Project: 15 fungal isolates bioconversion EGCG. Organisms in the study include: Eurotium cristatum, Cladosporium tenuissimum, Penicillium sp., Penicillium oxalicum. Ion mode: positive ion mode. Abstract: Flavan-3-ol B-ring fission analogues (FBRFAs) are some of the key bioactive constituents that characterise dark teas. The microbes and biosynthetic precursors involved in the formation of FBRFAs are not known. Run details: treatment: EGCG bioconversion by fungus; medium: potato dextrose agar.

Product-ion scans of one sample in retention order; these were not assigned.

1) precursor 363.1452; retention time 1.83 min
[83.050, 6] [87.044, 4] [99.045, 7] [111.042, 6] [117.050, 3] [129.053, 13] [147.065, 11] [165.075, 25] [183.085, 100] [184.078, 5] [194.064, 3] [203.047, 4]

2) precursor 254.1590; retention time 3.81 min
[98.058, 8] [125.072, 23] [126.066, 7] [154.068, 4] [167.120, 11] [194.120, 6] [195.110, 51] [254.159, 100]

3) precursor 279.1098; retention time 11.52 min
[208.906, 10] [236.053, 23] [237.049, 5] [254.947, 4] [276.101, 5] [279.112, 100]

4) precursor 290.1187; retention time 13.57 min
[154.033, 12] [213.064, 7] [214.070, 11] [215.077, 4] [226.039, 7] [233.047, 33] [234.050, 6] [235.044, 14] [236.057, 16] [242.052, 56] [243.057, 7] [262.084, 4] [271.090, 7] [290.119, 100]

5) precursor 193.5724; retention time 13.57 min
[154.031, 9] [164.054, 6] [173.059, 9] [182.065, 100] [183.060, 4] [191.069, 15]

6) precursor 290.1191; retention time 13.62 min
[154.035, 5] [213.063, 5] [214.071, 8] [215.078, 4] [226.043, 6] [233.047, 25] [234.048, 5] [235.043, 14] [236.054, 14] [242.053, 47] [243.061, 5] [262.085, 5] [271.088, 7] [290.119, 100]

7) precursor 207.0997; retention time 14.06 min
[103.053, 4] [119.085, 5] [128.060, 6] [131.051, 10] [137.057, 5] [143.085, 7] [145.067, 5] [146.071, 9] [149.064, 4] [161.082, 5] [174.065, 25] [177.053, 9] [189.086, 27] [207.100, 100]

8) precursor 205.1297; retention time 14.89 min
[128.060, 3] [174.067, 3] [178.119, 13] [179.125, 2] [205.130, 100]

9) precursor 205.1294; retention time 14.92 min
[174.073, 4] [178.119, 20] [205.129, 100]

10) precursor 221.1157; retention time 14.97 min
[117.069, 4] [141.066, 3] [142.076, 9] [145.064, 9] [151.072, 4] [157.101, 2] [160.087, 5] [173.058, 5] [188.081, 23] [189.084, 4] [191.072, 4] [203.104, 15] [204.105, 3] [221.116, 100]

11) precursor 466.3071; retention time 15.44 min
[98.095, 54] [99.099, 5] [435.258, 33] [466.306, 100]

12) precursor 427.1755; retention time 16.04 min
[177.088, 5] [311.081, 6] [326.113, 10] [339.128, 7] [348.139, 9] [363.144, 6] [381.168, 38] [382.171, 15] [407.185, 10] [425.193, 30] [427.176, 100]
